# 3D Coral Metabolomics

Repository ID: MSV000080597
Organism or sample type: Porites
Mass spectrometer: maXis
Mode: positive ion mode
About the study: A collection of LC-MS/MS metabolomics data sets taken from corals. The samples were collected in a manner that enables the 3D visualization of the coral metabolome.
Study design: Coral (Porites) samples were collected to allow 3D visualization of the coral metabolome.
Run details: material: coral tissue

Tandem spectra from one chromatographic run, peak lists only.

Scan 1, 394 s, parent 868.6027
n;mass/charge;int
1;504.341;100
2;505.346;57
3;445.269;18
4;104.094;16
5;506.339;15
6;446.273;11
7;506.288;7
8;103.857;6
9;482.360;6
10;105.102;6
11;520.304;6
12;446.311;5
13;529.155;5
14;505.434;5
15;119.040;5
16;325.070;5
17;86.081;5
18;446.372;5
19;436.864;5
20;518.165;5
21;503.322;4
22;466.205;4
23;399.098;4
24;510.699;4
25;805.330;4
26;251.113;4
27;105.889;4
28;616.244;4
29;307.162;4
30;362.792;4
31;500.997;4
32;521.317;4
33;550.264;4
34;677.374;4
35;313.219;4
36;504.036;4

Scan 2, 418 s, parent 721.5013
n;mass/charge;int
1;371.253;100
2;372.256;30
3;389.263;13
4;353.239;8
5;373.255;7
6;375.248;7
7;371.158;7
8;372.158;5
9;390.262;4
10;355.224;4
11;184.066;3
12;376.246;3
13;392.773;3
14;364.707;3
15;181.954;3
16;351.947;3
17;345.082;3
18;356.243;2
19;371.369;2
20;111.072;2
21;393.242;2
22;323.803;2
23;409.213;2
24;374.264;2
25;543.153;2
26;369.147;2
27;319.219;2
28;345.965;2
29;288.259;2
30;293.807;2
31;356.137;2
32;374.452;2
33;273.150;2
34;327.145;2
35;349.957;2
36;422.060;2

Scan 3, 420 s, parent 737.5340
n;mass/charge;int
1;371.252;100
2;389.265;32
3;372.259;28
4;369.225;23
5;362.824;18
6;336.079;17
7;366.836;16
8;202.144;16
9;121.095;16
10;269.153;15
11;343.227;15
12;429.237;14
13;422.787;14
14;446.266;14
15;472.152;14
16;528.786;14
17;294.912;14
18;360.826;13
19;372.220;13
20;584.226;13
21;371.167;13
22;735.471;13
23;366.779;12
24;448.290;12
25;510.293;12
26;489.322;12
27;337.101;12
28;388.213;12
29;267.167;12
30;289.135;12
31;309.149;12
32;323.077;12
33;373.234;11
34;391.278;11
35;254.816;11
36;500.428;11

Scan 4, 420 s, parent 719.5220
n;mass/charge;int
1;371.253;100
2;371.167;28
3;372.258;24
4;371.214;23
5;488.308;14
6;353.244;12
7;449.225;12
8;294.312;11
9;442.271;11
10;466.341;11
11;479.232;11
12;535.370;11
13;366.151;10
14;121.090;10
15;175.102;10
16;190.011;10
17;400.255;10
18;114.991;10
19;256.816;10
20;384.220;9
21;385.187;9
22;642.989;9
23;381.164;9
24;619.445;8
25;405.230;8
26;617.326;8
27;140.897;8
28;353.183;8
29;366.292;8
30;369.237;8
31;393.235;8
32;644.275;8
33;271.054;8
34;373.263;8
35;403.223;8
36;504.269;8

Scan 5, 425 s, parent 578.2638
n;mass/charge;int
1;372.224;100
2;374.222;69
3;373.225;31
4;375.226;16
5;392.229;15
6;292.296;13
7;198.044;11
8;461.266;10
9;544.238;10
10;470.210;10
11;390.232;9
12;547.228;9
13;375.281;8
14;173.022;8
15;372.304;8
16;294.172;7
17;98.903;7
18;98.968;7
19;154.997;7
20;184.067;7
21;112.042;7
22;143.079;7
23;374.273;7
24;221.143;7
25;470.266;7
26;353.261;7
27;406.214;6
28;393.232;6
29;546.240;6
30;100.065;6
31;239.009;6
32;128.097;6
33;184.973;6
34;219.055;6
35;310.305;6
36;389.261;6

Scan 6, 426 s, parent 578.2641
n;mass/charge;int
1;372.222;100
2;374.222;55
3;373.229;45
4;390.236;31
5;526.230;25
6;375.221;22
7;576.427;22
8;216.055;22
9;202.028;17
10;544.243;16
11;173.009;16
12;547.247;15
13;146.048;15
14;293.305;14
15;418.669;14
16;282.273;14
17;392.225;14
18;531.234;14
19;222.179;13
20;337.104;13
21;292.299;13
22;98.977;13
23;280.296;13
24;422.297;13
25;527.877;13
26;282.975;12
27;155.002;12
28;158.087;12
29;96.065;12
30;138.901;12
31;162.986;12
32;467.200;12
33;161.981;12
34;470.196;11
35;192.014;11
36;552.202;11

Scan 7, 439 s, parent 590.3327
n;mass/charge;int
1;473.301;100
2;532.375;51
3;474.304;40
4;306.313;30
5;104.096;24
6;146.975;20
7;460.313;19
8;587.230;18
9;478.329;15
10;324.326;12
11;560.251;12
12;533.375;11
13;402.322;11
14;588.239;11
15;320.229;10
16;511.187;10
17;515.207;10
18;216.085;9
19;411.081;9
20;425.206;9
21;325.328;9
22;244.931;9
23;262.042;9
24;223.090;9
25;253.093;9
26;476.317;9
27;536.562;9
28;492.452;8
29;151.000;8
30;429.279;8
31;551.049;8
32;532.188;8
33;198.915;8
34;105.096;8
35;130.151;8
36;281.972;8

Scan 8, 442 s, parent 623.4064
n;mass/charge;int
1;623.406;100
2;295.163;15
3;605.401;12
4;473.301;9
5;474.297;9
6;606.393;8
7;259.121;8
8;532.379;8
9;341.171;7
10;587.379;7
11;588.384;7
12;403.127;6
13;549.326;6
14;123.071;6
15;347.247;6
16;105.065;5
17;303.186;5
18;530.382;5
19;568.349;5
20;348.200;5
21;146.974;5
22;318.161;5
23;517.763;5
24;250.094;5
25;373.279;5
26;587.256;5
27;145.095;5
28;366.253;5
29;532.480;5
30;231.127;4
31;397.220;4
32;531.288;4
33;608.276;4
34;531.371;4
35;311.140;4
36;591.343;4

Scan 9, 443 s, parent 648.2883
n;mass/charge;int
1;473.298;100
2;347.193;65
3;532.370;48
4;533.383;30
5;474.303;25
6;348.196;21
7;104.095;15
8;82.932;11
9;279.201;10
10;190.088;9
11;295.113;9
12;522.523;9
13;325.217;8
14;463.274;8
15;135.071;8
16;337.772;8
17;225.161;8
18;475.299;8
19;258.977;8
20;523.524;8
21;337.104;8
22;265.269;8
23;275.058;8
24;335.263;8
25;115.991;7
26;117.861;7
27;605.235;7
28;161.055;7
29;368.730;7
30;389.267;7
31;591.353;7
32;171.110;6
33;341.902;6
34;413.175;6
35;473.830;6
36;135.114;6

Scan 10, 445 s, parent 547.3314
n;mass/charge;int
1;269.030;100
2;111.035;27
3;251.018;22
4;270.031;19
5;194.992;18
6;163.052;15
7;309.267;15
8;144.072;15
9;164.918;15
10;150.965;14
11;467.215;13
12;337.096;13
13;374.213;13
14;99.038;13
15;279.105;13
16;340.811;13
17;290.972;12
18;363.001;12
19;387.778;12
20;83.073;12
21;197.072;12
22;409.096;12
23;488.217;12
24;172.943;11
25;475.280;11
26;199.103;11
27;319.258;11
28;251.051;11
29;81.054;11
30;270.063;11
31;448.092;10
32;196.980;10
33;215.136;10
34;173.042;10
35;481.341;10
36;545.360;10

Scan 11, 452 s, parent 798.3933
n;mass/charge;int
1;168.030;100
2;167.037;41
3;151.000;40
4;653.342;34
5;185.065;24
6;184.065;22
7;653.460;16
8;654.352;16
9;104.095;15
10;172.053;14
11;727.953;14
12;427.998;14
13;377.292;13
14;579.292;13
15;692.080;12
16;519.279;12
17;200.846;12
18;575.261;12
19;620.981;11
20;170.034;11
21;307.912;11
22;426.367;11
23;518.799;10
24;544.391;10
25;494.266;10
26;509.321;10
27;376.779;10
28;561.280;10
29;222.238;10
30;561.178;10
31;635.595;10
32;600.661;9
33;683.421;9
34;638.530;9
35;168.104;9
36;254.826;9

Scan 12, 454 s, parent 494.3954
n;mass/charge;int
1;168.070;100
2;494.397;72
3;150.058;39
4;169.070;32
5;476.381;21
6;421.262;20
7;167.031;15
8;380.194;14
9;46.994;14
10;150.080;14
11;108.902;13
12;365.201;13
13;410.304;13
14;257.001;13
15;257.097;13
16;213.152;13
17;349.193;13
18;165.018;13
19;306.888;12
20;224.881;12
21;140.053;12
22;169.023;12
23;328.254;11
24;168.125;11
25;169.181;11
26;317.208;11
27;349.163;10
28;150.995;10
29;168.024;10
30;379.164;10
31;492.381;10
32;80.959;9
33;254.826;9
34;256.810;9
35;396.323;9
36;348.005;9

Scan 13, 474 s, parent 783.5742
n;mass/charge;int
1;403.279;100
2;404.283;34
3;385.272;20
4;184.068;18
5;638.421;14
6;637.414;12
7;387.280;11
8;385.237;10
9;619.876;10
10;485.720;10
11;553.229;10
12;164.921;10
13;632.956;9
14;375.224;9
15;461.120;9
16;134.994;9
17;605.513;9
18;320.174;8
19;386.268;8
20;509.284;8
21;725.449;8
22;423.232;8
23;607.124;8
24;138.897;8
25;176.057;8
26;307.121;8
27;391.163;8
28;193.151;8
29;243.160;8
30;351.287;8
31;375.237;8
32;404.333;8
33;536.253;8
34;627.153;8
35;272.794;7
36;254.822;7

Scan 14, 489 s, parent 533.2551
n;mass/charge;int
1;515.241;100
2;533.256;79
3;516.252;60
4;505.257;21
5;500.227;21
6;82.946;18
7;486.201;16
8;200.857;14
9;146.976;13
10;196.862;12
11;171.172;12
12;471.254;12
13;355.064;12
14;495.004;12
15;477.270;12
16;515.174;11
17;517.239;11
18;472.290;11
19;237.799;11
20;418.815;11
21;419.189;11
22;518.234;10
23;448.277;10
24;279.115;10
25;441.192;10
26;183.055;10
27;257.182;10
28;403.187;10
29;440.316;10
30;481.332;10
31;500.277;10
32;179.096;9
33;407.887;9
34;514.723;9
35;529.311;9
36;239.073;9

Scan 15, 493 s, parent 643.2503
n;mass/charge;int
1;643.250;100
2;533.199;11
3;641.238;11
4;302.214;9
5;587.425;8
6;301.204;8
7;641.521;8
8;532.337;8
9;479.353;7
10;590.753;7
11;200.071;7
12;88.027;6
13;424.046;6
14;243.085;6
15;500.475;6
16;625.247;6
17;167.105;6
18;568.410;6
19;585.330;6
20;175.143;6
21;431.376;6
22;227.961;6
23;380.270;6
24;594.634;6
25;211.035;6
26;181.070;6
27;219.169;6
28;498.287;6
29;503.402;6
30;517.549;6
31;105.056;5
32;191.021;5
33;287.038;5
34;519.487;5
35;280.115;5
36;340.788;5

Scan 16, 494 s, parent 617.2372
n;mass/charge;int
1;617.235;100
2;561.243;45
3;543.202;34
4;544.200;31
5;498.202;28
6;525.187;27
7;529.184;23
8;558.229;23
9;500.204;22
10;497.274;22
11;559.219;19
12;526.202;18
13;501.215;18
14;499.206;17
15;593.274;17
16;541.235;16
17;474.190;16
18;487.271;15
19;516.200;15
20;557.231;14
21;614.422;14
22;89.046;14
23;118.079;14
24;321.238;13
25;539.192;13
26;473.213;13
27;377.229;13
28;543.304;13
29;327.172;12
30;471.110;12
31;477.389;12
32;267.049;12
33;379.255;12
34;482.211;11
35;488.259;11
36;560.216;11

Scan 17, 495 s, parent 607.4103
n;mass/charge;int
1;607.410;100
2;516.341;5
3;515.346;3
4;467.299;3
5;377.234;2
6;605.452;2
7;176.113;2
8;332.049;2
9;501.338;2
10;195.089;2
11;589.395;2
12;434.088;2
13;349.311;2
14;208.042;2
15;361.199;2
16;334.245;2
17;187.139;2
18;267.172;2
19;278.139;1
20;560.301;1
21;605.383;1
22;137.051;1
23;151.138;1
24;445.263;1
25;496.193;1
26;583.167;1
27;227.127;1
28;325.159;1
29;438.394;1
30;514.226;1
31;538.169;1
32;254.267;1
33;603.186;1
34;198.850;1
35;285.188;1
36;469.295;1

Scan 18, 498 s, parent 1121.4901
n;mass/charge;int
1;535.271;100
2;536.271;47
3;587.229;30
4;533.246;13
5;537.271;13
6;588.233;12
7;589.232;11
8;318.129;9
9;489.900;8
10;558.892;8
11;727.958;8
12;587.324;8
13;289.097;8
14;478.666;8
15;534.984;7
16;355.259;7
17;535.775;7
18;378.239;7
19;428.199;7
20;450.354;7
21;531.829;7
22;1015.083;7
23;536.645;7
24;631.200;7
25;716.988;7
26;920.978;7
27;1016.312;7
28;213.076;7
29;1013.697;7
30;494.270;6
31;434.694;6
32;538.290;6
33;539.319;6
34;884.990;6
35;539.771;6
36;590.237;6

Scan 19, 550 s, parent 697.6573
n;mass/charge;int
1;360.321;100
2;361.325;17
3;360.371;13
4;268.256;11
5;200.846;10
6;147.046;10
7;331.988;10
8;424.226;10
9;275.150;9
10;126.020;9
11;625.142;9
12;383.340;9
13;299.205;8
14;401.070;8
15;539.208;8
16;283.252;8
17;285.831;8
18;228.235;8
19;621.094;8
20;105.922;8
21;443.274;8
22;455.257;8
23;369.303;7
24;533.100;7
25;557.200;7
26;288.938;7
27;316.076;7
28;361.381;7
29;541.033;7
30;316.953;7
31;363.716;7
32;401.994;7
33;197.116;7
34;376.370;7
35;571.229;7
36;165.826;7

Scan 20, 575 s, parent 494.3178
n;mass/charge;int
1;253.037;100
2;365.164;51
3;421.224;24
4;492.548;24
5;309.103;23
6;366.164;17
7;96.907;15
8;183.990;15
9;424.215;14
10;299.113;14
11;302.996;14
12;87.963;13
13;260.926;13
14;309.169;13
15;290.041;13
16;307.118;12
17;337.100;12
18;429.047;12
19;168.024;12
20;340.133;11
21;207.089;11
22;240.260;11
23;268.143;11
24;311.144;11
25;163.111;11
26;310.104;10
27;339.118;10
28;216.915;10
29;233.163;10
30;271.103;10
31;162.003;10
32;271.038;10
33;363.171;10
34;395.050;10
35;254.049;9
36;339.184;9

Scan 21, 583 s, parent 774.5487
n;mass/charge;int
1;774.547;100
2;196.857;9
3;468.401;9
4;434.690;8
5;256.814;8
6;258.812;8
7;372.742;7
8;171.094;6
9;374.737;6
10;388.718;6
11;399.785;6
12;608.575;6
13;681.453;6
14;69.991;6
15;182.964;6
16;285.129;6
17;564.599;6
18;101.064;6
19;432.680;6
20;493.139;6
21;198.852;6
22;430.691;6
23;233.056;5
24;428.759;5
25;506.888;5
26;372.293;5
27;722.492;5
28;114.097;5
29;432.885;5
30;771.514;5
31;152.953;5
32;107.073;5
33;282.988;5
34;240.955;5
35;242.838;5
36;283.838;5

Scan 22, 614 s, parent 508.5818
n;mass/charge;int
1;508.577;100
2;196.861;21
3;215.119;17
4;277.020;14
5;327.199;14
6;125.069;13
7;365.125;12
8;385.074;12
9;239.157;12
10;126.063;12
11;471.332;12
12;192.952;11
13;283.008;11
14;293.171;11
15;407.056;11
16;305.858;11
17;311.186;11
18;322.823;11
19;381.797;11
20;168.027;11
21;469.370;11
22;337.228;10
23;115.078;10
24;169.021;10
25;256.812;10
26;433.212;10
27;495.389;10
28;124.075;10
29;216.913;10
30;339.133;10
31;364.965;10
32;190.009;10
33;195.023;10
34;123.056;9
35;213.132;9
36;343.220;9

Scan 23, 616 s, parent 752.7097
n;mass/charge;int
1;432.692;100
2;430.695;88
3;434.690;39
4;374.733;30
5;376.727;28
6;488.656;27
7;428.704;27
8;256.810;20
9;490.654;19
10;369.783;19
11;486.656;17
12;429.732;16
13;214.982;15
14;404.986;15
15;196.856;14
16;162.041;14
17;228.118;14
18;371.768;14
19;544.614;14
20;308.230;13
21;370.734;13
22;372.737;13
23;254.825;13
24;318.137;13
25;364.290;13
26;384.950;13
27;523.188;13
28;536.695;13
29;328.221;12
30;413.168;12
31;321.065;12
32;485.695;12
33;425.740;12
34;266.852;12
35;293.127;12
36;373.257;12

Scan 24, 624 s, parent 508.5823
n;mass/charge;int
1;508.583;100
2;270.304;18
3;323.181;14
4;212.996;13
5;104.961;13
6;165.105;12
7;125.056;12
8;458.266;12
9;489.827;12
10;142.148;11
11;256.291;11
12;319.184;11
13;177.104;11
14;242.929;11
15;123.034;10
16;147.006;10
17;145.098;10
18;192.067;10
19;132.974;10
20;190.028;9
21;357.196;9
22;104.987;9
23;176.058;9
24;206.889;9
25;314.964;9
26;461.254;9
27;506.560;9
28;142.894;8
29;196.027;8
30;288.169;8
31;423.160;8
32;240.851;8
33;182.097;8
34;211.799;8
35;275.149;8
36;335.209;8

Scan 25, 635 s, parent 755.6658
n;mass/charge;int
1;490.651;100
2;488.651;87
3;432.690;84
4;434.685;67
5;430.693;54
6;372.740;37
7;546.618;36
8;428.703;31
9;485.706;25
10;486.657;23
11;700.619;22
12;370.739;19
13;431.731;18
14;436.692;18
15;314.774;17
16;256.815;16
17;420.885;16
18;548.606;16
19;687.482;16
20;254.837;15
21;376.730;15
22;199.252;15
23;276.019;15
24;233.015;14
25;375.022;14
26;486.094;14
27;427.738;14
28;246.898;14
29;483.701;13
30;393.755;13
31;452.306;13
32;519.267;13
33;567.090;13
34;700.657;13
35;332.833;13
36;543.659;13

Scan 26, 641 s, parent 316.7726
n;mass/charge;int
1;278.140;100
2;190.088;88
3;213.100;79
4;140.098;76
5;80.937;69
6;255.137;69
7;140.895;67
8;197.113;64
9;103.993;63
10;257.128;63
11;89.099;60
12;168.032;58
13;251.126;58
14;113.055;57
15;249.102;55
16;256.109;55
17;149.044;54
18;273.143;54
19;315.189;54
20;191.081;48
21;214.099;45

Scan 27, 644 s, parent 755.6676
n;mass/charge;int
1;432.688;100
2;490.652;96
3;488.656;94
4;430.698;85
5;546.607;59
6;486.653;57
7;434.689;55
8;487.693;41
9;376.733;41
10;428.699;34
11;258.814;28
12;254.819;27
13;431.745;22
14;438.695;21
15;495.717;20
16;544.617;20
17;89.043;20
18;372.735;19
19;402.401;19
20;483.709;19
21;429.740;19
22;480.996;19
23;115.100;18
24;213.103;18
25;436.691;18
26;256.815;17
27;375.122;17
28;189.007;17
29;229.068;17
30;324.801;17
31;380.721;17
32;241.113;16
33;449.722;16
34;196.857;16
35;215.813;16
36;443.279;16

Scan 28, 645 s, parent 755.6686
n;mass/charge;int
1;488.654;100
2;490.651;79
3;256.819;60
4;254.819;42
5;430.696;41
6;432.695;37
7;434.690;34
8;487.693;32
9;546.619;28
10;492.652;25
11;376.727;24
12;486.657;23
13;198.855;23
14;482.755;20
15;314.777;19
16;372.736;17
17;483.709;17
18;544.607;17
19;467.267;16
20;291.325;15
21;489.685;15
22;706.558;15
23;258.813;14
24;548.612;14
25;541.649;13
26;200.860;13
27;370.742;13
28;80.931;13
29;271.120;13
30;321.967;13
31;130.013;12
32;253.099;12
33;543.661;12
34;378.741;12
35;291.210;12
36;259.106;12

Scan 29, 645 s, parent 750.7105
n;mass/charge;int
1;430.695;100
2;432.694;63
3;486.655;49
4;488.658;38
5;425.733;36
6;428.699;32
7;372.737;30
8;374.730;28
9;436.679;28
10;429.732;28
11;254.821;26
12;427.739;25
13;480.744;23
14;312.775;19
15;376.727;19
16;256.817;18
17;389.773;17
18;483.700;17
19;196.858;16
20;334.783;16
21;480.792;16
22;430.119;16
23;450.190;16
24;490.656;15
25;489.690;15
26;446.717;15
27;485.701;14
28;534.745;14
29;693.588;14
30;434.691;14
31;138.898;14
32;428.785;14
33;487.692;14
34;169.036;13
35;311.994;13
36;241.113;13

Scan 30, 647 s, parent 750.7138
n;mass/charge;int
1;430.694;100
2;432.692;63
3;486.656;50
4;427.731;36
5;428.699;34
6;374.728;33
7;258.810;31
8;434.693;31
9;256.815;27
10;376.734;24
11;430.752;22
12;196.861;21
13;370.741;20
14;480.758;19
15;488.657;17
16;372.737;16
17;429.730;15
18;147.010;14
19;460.195;14
20;483.699;14
21;371.784;13
22;482.735;13
23;224.077;13
24;603.393;13
25;433.736;13
26;158.900;13
27;485.695;13
28;200.869;13
29;416.718;12
30;204.207;12
31;306.923;12
32;233.018;12
33;314.791;12
34;315.158;12
35;198.853;12
36;226.224;12

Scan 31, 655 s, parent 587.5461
n;mass/charge;int
1;587.548;100
2;221.072;18
3;351.172;18
4;194.006;17
5;116.106;15
6;198.853;15
7;407.735;15
8;531.482;15
9;313.111;14
10;127.071;13
11;459.347;13
12;299.120;12
13;301.172;12
14;152.005;12
15;156.974;12
16;138.063;12
17;333.105;12
18;499.251;12
19;196.854;11
20;233.024;11
21;247.195;11
22;314.781;11
23;170.957;10
24;351.113;10
25;358.173;10
26;471.351;10
27;193.076;10
28;214.262;10
29;442.258;10
30;585.486;10
31;266.982;10
32;404.974;10
33;103.998;9
34;371.171;9
35;585.524;9
36;332.177;9

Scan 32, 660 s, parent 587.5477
n;mass/charge;int
1;587.545;100
2;242.111;15
3;172.107;13
4;365.140;13
5;254.821;12
6;196.856;12
7;248.989;12
8;256.809;11
9;532.760;11
10;469.142;11
11;176.052;11
12;239.172;11
13;197.074;11
14;459.674;11
15;188.095;10
16;408.192;10
17;82.930;10
18;304.042;10
19;328.682;10
20;341.112;10
21;411.234;10
22;459.290;10
23;261.054;10
24;439.086;10
25;266.887;10
26;408.995;9
27;443.303;9
28;339.180;9
29;459.351;9
30;263.159;9
31;294.919;9
32;347.197;9
33;471.043;9
34;246.099;9
35;124.079;9
36;531.481;9

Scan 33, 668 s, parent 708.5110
n;mass/charge;int
1;551.329;100
2;607.394;74
3;663.454;52
4;608.402;51
5;495.268;37
6;552.330;33
7;664.457;30
8;496.262;18
9;256.820;17
10;497.267;16
11;553.341;14
12;184.965;13
13;325.042;12
14;209.087;12
15;359.205;12
16;665.464;12
17;352.981;11
18;186.121;11
19;433.080;11
20;213.001;10
21;255.118;10
22;281.179;10
23;371.157;10
24;549.291;10
25;254.036;10
26;605.867;10
27;608.527;10
28;496.328;9
29;539.957;9
30;233.014;9
31;316.186;9
32;407.871;9
33;428.702;9
34;535.283;9
35;606.626;9
36;522.615;9

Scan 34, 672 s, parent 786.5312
n;mass/charge;int
1;124.077;100
2;432.688;53
3;123.080;27
4;258.810;26
5;488.659;23
6;125.081;22
7;434.694;21
8;256.821;19
9;575.631;17
10;314.774;17
11;163.057;16
12;121.088;16
13;496.154;16
14;626.526;15
15;728.489;15
16;133.971;14
17;444.924;14
18;223.012;14
19;280.898;14
20;518.677;14
21;536.216;14
22;678.834;14
23;316.836;14
24;283.836;14
25;664.487;14
26;104.001;13
27;463.193;13
28;517.690;13
29;430.709;13
30;554.637;13
31;369.196;12
32;434.794;12
33;514.754;12
34;271.123;12
35;410.960;12
36;494.659;12

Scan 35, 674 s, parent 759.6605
n;mass/charge;int
1;490.650;100
2;488.654;80
3;430.698;71
4;550.597;60
5;372.738;53
6;546.619;47
7;486.658;34
8;434.686;33
9;339.803;29
10;548.611;28
11;543.663;26
12;374.732;26
13;254.817;25
14;544.609;23
15;163.141;20
16;370.738;20
17;432.687;19
18;488.165;19
19;602.574;19
20;212.033;18
21;183.099;18
22;322.117;17
23;494.704;17
24;604.591;17
25;116.857;17
26;241.097;17
27;350.662;17
28;616.511;16
29;491.689;16
30;314.777;16
31;372.796;16
32;436.687;16
33;198.855;15
34;280.902;15
35;598.656;15
36;417.043;15

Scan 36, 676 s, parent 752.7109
n;mass/charge;int
1;430.698;100
2;432.693;58
3;374.735;52
4;428.695;41
5;488.654;38
6;486.653;34
7;487.692;32
8;434.684;28
9;312.773;27
10;485.695;26
11;370.741;22
12;372.733;21
13;376.731;21
14;483.695;21
15;490.652;21
16;152.003;18
17;200.111;17
18;260.137;17
19;176.182;16
20;333.185;15
21;427.751;15
22;263.853;14
23;206.918;14
24;316.764;14
25;549.333;14
26;338.098;14
27;212.013;13
28;254.823;13
29;166.120;13
30;212.850;13
31;647.174;13
32;196.856;13
33;231.055;13
34;350.934;13
35;346.905;12
36;539.670;12

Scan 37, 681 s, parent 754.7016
n;mass/charge;int
1;488.654;100
2;432.689;74
3;490.654;70
4;486.656;54
5;430.691;45
6;374.728;34
7;434.684;25
8;258.819;24
9;370.732;22
10;436.686;22
11;256.812;22
12;427.733;20
13;544.620;20
14;428.702;19
15;372.739;18
16;378.726;17
17;312.784;15
18;403.031;15
19;538.695;15
20;248.895;15
21;335.970;14
22;362.724;14
23;196.857;14
24;391.758;14
25;531.376;14
26;482.519;14
27;562.733;14
28;198.862;13
29;751.530;13
30;164.939;13
31;199.207;13
32;633.307;13
33;207.086;12
34;434.730;12
35;664.252;12
36;153.039;12

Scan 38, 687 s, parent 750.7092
n;mass/charge;int
1;430.694;100
2;432.690;42
3;427.739;37
4;372.730;35
5;374.738;31
6;428.700;23
7;376.731;20
8;486.666;19
9;488.651;19
10;256.813;17
11;434.687;16
12;482.743;16
13;286.213;15
14;483.703;14
15;381.182;13
16;157.088;12
17;248.195;12
18;484.734;12
19;434.723;12
20;485.705;12
21;258.814;12
22;211.033;11
23;138.893;11
24;196.868;11
25;169.025;11
26;183.082;10
27;514.222;10
28;207.097;10
29;320.751;10
30;369.769;10
31;429.736;10
32;369.937;10
33;421.242;10
34;425.242;10
35;191.898;9
36;254.819;9

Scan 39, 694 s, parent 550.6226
n;mass/charge;int
1;550.626;100
2;196.864;20
3;548.351;16
4;117.077;16
5;204.111;15
6;470.035;15
7;140.892;15
8;141.994;15
9;258.807;14
10;148.928;14
11;239.086;14
12;95.072;14
13;249.149;13
14;319.003;13
15;198.853;13
16;234.120;13
17;218.911;13
18;133.075;13
19;261.135;13
20;548.602;13
21;80.940;12
22;202.999;12
23;217.045;12
24;183.083;12
25;168.102;12
26;389.099;12
27;319.038;12
28;385.149;11
29;146.902;11
30;298.354;11
31;168.035;11
32;228.004;11
33;140.065;10
34;163.002;10
35;276.826;10
36;437.127;10

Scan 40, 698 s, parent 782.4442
n;mass/charge;int
1;256.814;100
2;254.820;38
3;488.655;34
4;490.660;24
5;430.696;23
6;348.941;22
7;457.731;20
8;432.689;19
9;376.728;19
10;316.781;17
11;374.736;17
12;548.606;16
13;124.076;15
14;196.864;15
15;258.812;15
16;287.180;14
17;318.769;13
18;461.706;13
19;546.617;13
20;96.915;13
21;317.028;13
22;515.681;13
23;117.075;12
24;434.689;12
25;779.492;12
26;544.616;12
27;189.037;12
28;284.123;12
29;312.777;12
30;515.748;12
31;246.046;12
32;289.138;12
33;489.698;12
34;314.778;12
35;176.055;11
36;511.734;11
